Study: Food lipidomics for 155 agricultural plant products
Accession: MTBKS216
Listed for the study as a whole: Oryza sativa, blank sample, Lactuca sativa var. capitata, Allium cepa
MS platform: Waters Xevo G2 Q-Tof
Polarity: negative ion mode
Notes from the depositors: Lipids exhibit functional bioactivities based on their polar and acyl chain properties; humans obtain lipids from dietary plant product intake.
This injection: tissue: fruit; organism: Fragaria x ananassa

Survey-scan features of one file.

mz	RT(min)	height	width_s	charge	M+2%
672.476	4.89	2.4e2	5	-	-
912.590	4.89	1.5e2	3	-	-
159.968	4.89	9.0e1	4	-	-
826.570	4.90	4.6e2	5	-	-
803.574	4.90	3.7e2	5	-	-
745.563	4.90	3.5e2	4	-	-
847.586	4.90	2.9e2	7	-	-
857.634	4.90	2.0e2	4	-	-
744.562	4.90	4.3e2	6	-	-
1274.745	4.90	2.2e2	8	-	-
134.034	4.90	1.6e2	2	-	-
107.027	4.90	1.1e2	4	-	-
115.004	4.91	4.4e2	10	-	-
857.605	4.91	3.4e2	4	-	-
146.966	4.91	1.8e2	6	-	-
714.524	4.91	1.6e2	5	-	-
144.920	4.91	1.6e2	2	-	-
322.717	4.92	2.3e2	9	-	-
843.593	4.92	2.0e2	3	-	-
119.027	4.92	1.4e2	3	-	-
630.363	4.93	4.0e2	4	-	-
833.597	4.93	1.9e2	2	-	-
629.871	4.94	5.0e2	2	-	-
845.568	4.94	1.7e2	5	-	-
819.557	4.94	4.0e2	3	-	-
109.039	4.94	3.5e2	2	-	-
812.568	4.94	3.2e2	4	-	-
824.532	4.94	2.6e2	7	-	-
102.933	4.94	1.6e2	4	-	-
826.572	4.95	4.8e2	2	1	82
670.445	4.95	4.0e2	6	-	-
844.615	4.95	3.8e2	3	-	-
197.810	4.95	2.8e2	3	-	-
803.587	4.95	2.0e2	3	-	-
123.057	4.95	1.4e2	3	-	-
144.881	4.96	4.0e2	3	-	-
942.547	4.96	2.2e2	2	-	-
1261.710	4.96	2.2e2	2	-	-
324.709	4.96	2.1e2	3	-	-
873.599	4.96	1.4e2	5	-	-
177.909	4.96	9.2e1	3	-	-
221.843	4.96	2.6e2	2	-	-
1262.731	4.96	2.4e2	2	-	-
115.000	4.96	4.6e2	1	-	-
159.978	4.96	2.7e2	3	-	-
255.824	4.96	1.7e2	2	-	-
1289.731	4.96	1.1e2	2	-	-
670.459	4.97	2.5e2	4	-	-
788.620	4.97	2.4e2	2	-	-
699.496	4.97	2.0e2	2	-	-
121.040	4.97	1.3e2	3	-	-
859.624	4.97	3.8e2	2	-	-
1289.760	4.97	1.7e2	3	-	-
148.053	4.97	1.1e2	2	-	-
802.554	4.98	4.6e2	2	-	-
829.592	4.98	3.8e2	1	-	-
835.615	4.98	3.0e2	1	-	-
101.936	4.98	1.5e2	1	-	-
840.659	4.98	1.3e2	2	-	-
174.954	4.98	1.1e2	2	-	-
191.017	4.98	2.1e2	3	-	-
904.644	4.98	1.8e2	2	-	-
120.054	4.98	1.8e2	2	-	-
841.579	4.98	1.6e2	2	-	-
318.720	4.98	1.2e2	1	-	-
672.451	4.99	2.8e2	2	-	-
859.610	4.99	2.4e2	2	-	-
856.604	4.99	1.8e2	2	-	-
1260.711	4.99	4.0e2	2	-	-
320.719	4.99	4.0e2	2	-	-
886.662	4.99	3.6e2	4	-	-
804.585	4.99	3.6e2	3	-	-
322.715	5.00	3.7e2	3	-	-
823.571	5.00	1.6e2	2	-	-
692.427	5.00	1.5e2	2	-	-
734.450	5.00	1.0e2	2	-	-
803.567	5.00	2.6e2	3	-	-
219.847	5.01	2.4e2	3	-	-
191.024	5.01	1.9e2	2	-	-
137.012	5.01	1.7e2	3	-	-
831.587	5.01	2.9e2	4	-	-
142.883	5.01	2.5e2	5	-	-
997.706	5.01	2.4e2	3	1	-
718.445	5.01	2.3e2	1	-	-
134.896	5.01	1.7e2	3	-	-
717.433	5.01	4.7e2	1	-	-
559.459	5.01	3.8e2	4	-	-
857.620	5.01	1.7e2	1	-	-
693.457	5.02	3.9e2	2	-	-
844.592	5.02	3.0e2	2	-	-
670.445	5.02	2.7e2	2	-	-
825.551	5.02	1.3e2	3	-	-
299.198	5.02	2.5e2	2	-	-
819.553	5.02	1.3e2	3	-	-
134.034	5.03	1.3e2	2	-	-
835.630	5.03	1.1e2	2	-	-
989.661	5.04	4.4e2	2	-	-
824.557	5.04	3.2e2	4	-	-
1260.737	5.04	2.6e2	2	1	-
144.881	5.05	4.7e2	3	-	-
855.576	5.05	2.3e2	2	-	-
324.713	5.05	1.7e2	2	-	-
1289.773	5.05	1.4e2	2	-	-
1260.707	5.05	3.8e2	2	-	-
142.886	5.05	3.4e2	2	-	-
812.540	5.05	2.9e2	2	-	-
121.043	5.05	1.2e2	2	-	-
867.631	5.06	4.3e2	2	-	-
838.565	5.06	3.0e2	5	-	-
820.565	5.06	1.2e2	2	-	-
116.931	5.06	1.1e2	3	-	-
803.571	5.06	2.3e2	3	-	-
318.724	5.06	1.3e2	2	-	-
111.008	5.06	1.3e2	3	-	-
322.716	5.06	4.7e2	1	-	-
828.517	5.06	3.4e2	2	-	-
299.205	5.06	2.6e2	4	-	-
890.526	5.06	2.4e2	3	-	-
870.491	5.07	4.5e2	2	-	-
698.484	5.07	2.4e2	6	1	-
916.525	5.07	1.6e2	2	-	-
856.536	5.07	2.4e2	1	-	-
691.421	5.08	4.2e2	1	-	-
669.442	5.08	4.0e2	2	-	-
101.934	5.08	3.0e2	2	-	-
142.881	5.08	2.8e2	1	-	-
123.058	5.08	1.8e2	4	-	-
914.677	5.08	3.1e2	2	-	-
832.593	5.08	4.7e2	2	-	-
821.562	5.08	2.1e2	2	-	-
697.472	5.09	3.8e2	6	-	-
119.022	5.09	3.4e2	1	-	-
200.859	5.09	1.6e2	3	-	-
637.508	5.09	1.6e2	2	-	-
1288.771	5.10	2.6e2	2	-	-
773.574	5.10	2.1e2	3	-	-
673.489	5.10	2.0e2	2	-	-
823.593	5.10	1.7e2	2	-	-
832.611	5.11	4.7e2	3	1	-
828.575	5.11	2.6e2	1	-	-
796.584	5.11	1.7e2	2	-	-
195.816	5.11	1.4e2	2	-	-
769.422	5.11	1.2e2	2	-	-
839.557	5.12	2.9e2	1	-	-
840.578	5.12	2.8e2	2	-	-
868.537	5.12	1.9e2	2	-	-
160.896	5.12	1.5e2	2	-	-
846.595	5.12	1.3e2	3	-	-
870.674	5.12	3.1e2	1	-	-
219.845	5.12	1.9e2	4	-	-
804.576	5.13	4.0e2	5	-	-
106.041	5.13	1.4e2	3	-	-
533.455	5.13	4.4e2	2	-	-
159.980	5.13	3.6e2	2	-	-
123.056	5.13	1.8e2	2	-	-
860.622	5.13	3.4e2	2	-	-
148.053	5.13	2.9e2	2	-	-
856.600	5.13	2.4e2	2	-	-
848.623	5.14	1.3e2	1	-	-
599.535	5.15	3.3e2	3	-	-
134.896	5.15	2.9e2	3	-	-
833.587	5.15	2.7e2	3	-	-
197.810	5.15	3.0e2	3	-	-
261.889	5.15	2.2e2	1	-	-
822.576	5.15	8.9e1	2	-	-
672.483	5.16	4.4e2	1	-	-
859.614	5.16	4.1e2	4	-	-
322.714	5.16	3.8e2	1	-	-
320.717	5.16	3.5e2	2	-	-
101.935	5.16	2.5e2	1	-	-
831.583	5.16	3.1e2	4	-	-
648.567	5.16	1.6e2	2	-	-
858.638	5.16	4.7e2	2	-	-
195.813	5.16	3.3e2	4	-	-
115.004	5.17	4.6e2	2	-	-
1261.744	5.17	3.5e2	2	-	-
182.835	5.17	1.8e2	2	-	-
672.470	5.17	3.3e2	4	-	-
694.452	5.17	2.7e2	2	-	-
716.586	5.17	2.6e2	1	-	-
803.565	5.17	2.2e2	2	-	-
842.585	5.18	2.7e2	3	-	-
191.017	5.18	2.0e2	3	-	-
123.057	5.18	1.8e2	4	-	-
138.021	5.18	1.0e2	3	-	-
699.503	5.18	2.8e2	1	-	-
144.883	5.19	3.9e2	2	-	-
833.614	5.19	3.5e2	3	-	-
121.036	5.19	2.7e2	2	-	-
653.607	5.19	2.6e2	2	-	-
191.029	5.19	2.1e2	2	-	-
820.558	5.19	2.1e2	3	-	-
122.037	5.19	1.5e2	4	-	-
716.570	5.19	2.5e2	1	-	-
115.924	5.19	1.6e2	1	-	-
106.043	5.20	2.0e2	2	-	-
670.458	5.20	1.9e2	4	-	-
698.601	5.20	4.7e2	3	-	-
802.638	5.20	2.5e2	3	-	-
135.022	5.20	1.4e2	2	-	-
107.025	5.20	1.4e2	3	-	-
826.559	5.21	4.4e2	2	-	-
756.452	5.21	2.7e2	3	-	-
873.630	5.21	2.4e2	2	-	-
700.498	5.21	1.1e2	2	-	-
669.458	5.21	4.3e2	2	-	-
828.571	5.21	3.2e2	6	-	-
689.573	5.21	2.4e2	2	-	-
970.652	5.21	1.8e2	2	-	-
673.488	5.21	1.6e2	4	-	-
180.843	5.22	4.4e2	2	-	-
652.590	5.22	2.8e2	3	-	-
999.722	5.22	2.1e2	1	-	-
136.054	5.22	2.0e2	2	-	-
699.493	5.22	1.6e2	1	-	-
946.627	5.22	1.6e2	2	-	-
856.658	5.23	3.7e2	2	-	-
148.052	5.23	2.0e2	2	-	-
168.987	5.23	1.0e2	2	-	-
320.719	5.23	3.0e2	3	-	-
324.715	5.23	1.6e2	3	-	-
299.200	5.24	3.3e2	8	-	-
115.005	5.24	2.7e2	3	-	-
698.586	5.24	4.2e2	3	-	-
195.812	5.24	2.2e2	3	-	-
869.597	5.24	1.6e2	2	-	-
219.845	5.25	3.2e2	3	-	-
142.887	5.25	1.3e2	4	-	-
546.454	5.25	1.2e2	2	-	-
941.635	5.25	5.0e2	2	-	-
545.465	5.25	2.1e2	2	-	-
830.610	5.26	2.6e2	5	-	-
1047.713	5.26	2.2e2	3	-	-
957.665	5.27	4.0e2	5	-	-
1060.600	5.27	1.7e2	6	-	-
928.684	5.28	3.5e2	3	-	-
960.621	5.28	3.1e2	4	-	-
102.933	5.28	1.9e2	6	-	-
124.054	5.28	1.4e2	4	-	-
913.693	5.28	1.2e2	3	-	-
926.711	5.29	3.9e2	4	-	-
931.683	5.29	2.4e2	4	-	-
101.932	5.29	2.1e2	3	-	-
940.551	5.29	2.0e2	3	-	-
918.689	5.29	1.6e2	8	-	-
934.694	5.29	1.5e2	4	-	-
146.882	5.29	1.4e2	6	-	-
926.699	5.31	3.4e2	5	-	-
932.675	5.32	3.6e2	6	-	-
961.616	5.32	2.8e2	5	-	-
157.052	5.32	1.7e2	4	-	-
832.611	5.32	4.0e2	2	-	-
988.603	5.32	2.8e2	2	-	-
826.557	5.32	2.3e2	5	-	-
696.467	5.33	3.2e2	5	-	-
159.975	5.33	2.7e2	8	-	-
784.601	5.33	1.8e2	2	-	-
115.005	5.33	3.4e2	5	-	-
802.552	5.33	2.8e2	2	-	-
130.042	5.34	3.4e2	2	-	-
829.587	5.34	3.1e2	2	-	-
903.704	5.34	1.2e2	2	-	-
191.019	5.34	2.8e2	4	-	-
912.685	5.34	2.5e2	2	-	-
872.616	5.35	2.2e2	2	-	-
673.486	5.35	2.0e2	2	-	-
824.554	5.35	1.5e2	6	-	-
197.807	5.35	2.1e2	4	-	-
136.053	5.35	1.5e2	8	-	-
698.485	5.36	3.2e2	4	1	-
322.714	5.37	2.3e2	5	-	-
897.633	5.38	2.6e2	6	-	-
1260.724	5.38	2.0e2	3	-	-
890.672	5.39	4.2e2	5	-	-
672.469	5.39	3.4e2	4	-	-
115.000	5.39	1.5e2	4	-	-
941.686	5.39	1.2e2	4	-	-
724.613	5.41	1.5e2	3	-	-
134.022	5.41	1.0e2	4	-	-
912.677	5.41	1.9e2	3	-	-
910.705	5.41	1.8e2	5	-	-
925.656	5.41	1.7e2	7	-	-
106.041	5.41	1.5e2	3	-	-
840.598	5.42	1.4e2	3	-	-
986.668	5.43	4.0e2	6	1	42
670.458	5.43	2.6e2	5	-	-
826.670	5.44	4.5e2	1	-	-
320.713	5.44	2.6e2	3	-	-
858.627	5.44	2.5e2	1	-	-
700.602	5.44	2.5e2	4	-	-
828.590	5.44	2.0e2	2	-	-
881.629	5.44	1.6e2	2	-	-
960.703	5.44	2.2e2	3	-	-
666.607	5.44	3.4e2	3	-	-
841.627	5.44	2.3e2	4	-	-
702.595	5.45	4.3e2	2	-	-
914.696	5.45	4.2e2	1	-	-
1004.533	5.45	2.4e2	3	-	-
219.845	5.45	1.7e2	2	-	-
146.968	5.45	1.5e2	2	-	-
1260.727	5.45	2.0e2	2	-	-
682.604	5.46	4.6e2	2	-	-
958.679	5.46	2.9e2	5	-	-
987.645	5.46	2.8e2	2	-	-
910.686	5.46	1.8e2	4	-	-
669.440	5.46	4.4e2	2	-	-
958.699	5.46	3.3e2	3	-	-
829.627	5.46	1.3e2	2	-	-
702.581	5.47	3.9e2	2	-	-
825.653	5.47	2.9e2	2	-	-
864.651	5.47	2.7e2	2	-	-
142.882	5.47	3.3e2	8	-	-
137.006	5.47	2.5e2	2	-	-
182.837	5.47	1.6e2	2	-	-
322.722	5.47	2.6e2	2	-	-
121.040	5.47	1.3e2	2	-	-
867.658	5.48	3.2e2	2	-	-
693.447	5.48	5.1e2	6	-	-
199.807	5.48	1.4e2	2	-	-
101.933	5.49	3.7e2	2	-	-
696.470	5.49	3.5e2	6	-	-
802.547	5.49	2.0e2	2	-	-
159.983	5.49	1.9e2	3	-	-
955.640	5.49	1.8e2	3	-	-
137.032	5.49	1.7e2	2	-	-
825.664	5.49	2.4e2	2	-	-
674.495	5.49	8.5e1	3	-	-
191.019	5.49	2.1e2	4	-	-
1050.728	5.50	4.5e2	3	1	-
1112.734	5.50	3.9e2	1	-	-
138.021	5.50	1.7e2	2	-	-
1001.741	5.51	5.0e2	4	1	-
974.717	5.51	4.9e2	3	-	-
697.474	5.51	2.3e2	2	-	-
115.921	5.51	2.3e2	2	-	-
219.847	5.51	2.1e2	3	-	-
670.461	5.51	1.9e2	3	-	-
146.881	5.51	1.1e2	2	-	-
867.635	5.51	3.4e2	2	-	-
990.725	5.51	3.2e2	2	-	-
197.808	5.51	2.5e2	2	-	-
896.550	5.51	1.5e2	2	-	-
622.475	5.52	3.2e2	3	-	-
195.813	5.52	2.8e2	3	-	-
121.040	5.52	2.0e2	2	-	-
970.683	5.52	1.9e2	3	-	-
669.457	5.52	4.0e2	3	-	-
866.591	5.53	2.7e2	1	-	-
871.680	5.53	2.6e2	2	-	-
136.050	5.53	1.8e2	2	-	-
116.931	5.53	1.2e2	3	-	-
130.042	5.53	9.4e1	4	-	-
802.560	5.53	2.4e2	3	-	-
990.704	5.53	2.3e2	2	-	-
941.726	5.53	2.1e2	2	-	-
144.058	5.53	9.4e1	3	-	-
868.635	5.54	4.6e2	1	-	-
867.619	5.54	3.6e2	2	-	-
1034.546	5.54	1.2e2	2	-	-
883.584	5.54	3.3e2	2	-	-
107.023	5.54	1.9e2	6	-	-
673.472	5.54	1.5e2	2	-	-
866.602	5.55	3.5e2	3	-	-
119.024	5.55	1.8e2	4	-	-
946.544	5.55	1.7e2	3	-	-
286.756	5.55	1.2e2	4	-	-
898.528	5.55	4.5e2	2	-	-
695.453	5.55	4.2e2	3	-	-
320.721	5.55	2.5e2	6	-	-
694.459	5.55	1.7e2	4	-	-
804.579	5.55	1.4e2	4	-	-
884.579	5.56	1.9e2	3	-	-
921.701	5.56	1.8e2	4	-	-
670.466	5.56	1.6e2	4	-	-
322.717	5.57	3.1e2	6	-	-
159.977	5.57	2.4e2	3	-	-
698.493	5.57	2.0e2	2	-	-
299.198	5.58	2.9e2	3	-	-
899.540	5.59	4.1e2	4	-	-
197.812	5.59	2.2e2	2	-	-
699.497	5.59	2.2e2	8	-	-
101.934	5.59	1.6e2	4	-	-
691.431	5.59	3.2e2	2	1	-
861.614	5.59	2.4e2	2	-	-
955.613	5.59	1.5e2	2	-	-
144.880	5.59	3.3e2	4	-	-
1260.746	5.59	2.0e2	2	-	-
199.806	5.59	2.0e2	2	-	-
867.597	5.59	1.3e2	4	-	-
802.555	5.60	3.3e2	2	-	-
121.041	5.60	2.3e2	2	-	-
137.012	5.60	1.3e2	3	-	-
144.920	5.61	1.4e2	2	-	-
115.004	5.61	4.0e2	8	-	-
142.884	5.61	2.9e2	2	-	-
137.008	5.61	1.2e2	3	-	-
669.447	5.61	4.6e2	3	-	-
700.503	5.62	1.8e2	2	-	-
886.704	5.62	8.8e1	2	-	-
721.477	5.62	3.5e2	3	-	-
